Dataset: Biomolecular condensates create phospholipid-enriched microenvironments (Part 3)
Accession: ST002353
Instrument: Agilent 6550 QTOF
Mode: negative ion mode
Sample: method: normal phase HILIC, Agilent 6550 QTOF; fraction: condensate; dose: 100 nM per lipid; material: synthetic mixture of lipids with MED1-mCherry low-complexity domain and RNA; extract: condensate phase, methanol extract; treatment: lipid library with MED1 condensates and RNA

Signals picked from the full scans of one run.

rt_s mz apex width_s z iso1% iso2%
526 382.017 1.1e4 14 - - -
526 251.019 8.5e3 21 - - -
526 525.026 6.9e3 12 - - -
527 525.142 3.6e4 11 - - -
527 455.756 3.2e4 12 - - -
527 441.249 3.0e4 9 2 48 -
527 249.976 1.5e4 32 - - -
527 364.033 1.2e4 10 - - -
527 302.014 8.0e3 18 - - -
527 275.088 7.7e3 11 - - -
527 517.008 7.7e3 17 - - -
527 275.005 7.2e3 20 - - -
528 174.088 2.2e4 21 - - -
528 224.059 9.4e3 7 - - -
528 367.213 8.5e3 50 - - -
528 204.992 7.7e3 38 - - -
528 481.017 7.0e3 26 - - -
529 243.062 2.5e4 10 - - -
529 854.361 1.6e4 11 1 52 -
529 980.019 1.0e4 53 - - -
529 409.002 9.7e3 36 - - -
529 231.004 9.1e3 19 - - -
529 273.013 9.1e3 7 - - -
529 469.021 8.6e3 5 - - -
529 333.023 8.3e3 11 - - -
529 365.010 7.8e3 10 - - -
530 228.205 1.3e4 56 - - -
530 358.020 1.2e4 34 - - -
530 201.077 1.0e4 11 - - -
530 411.020 8.5e3 5 - - -
530 934.501 8.0e3 5 - - -
530 378.018 7.6e3 5 - - -
531 159.067 4.0e4 20 - - -
531 236.141 1.9e4 72 - - -
531 753.467 1.6e4 8 - - -
531 456.258 1.5e4 12 - - -
531 932.337 1.2e4 8 - - -
531 204.058 1.1e4 5 - - -
531 483.717 8.7e3 5 - - -
531 243.023 8.2e3 4 - - -
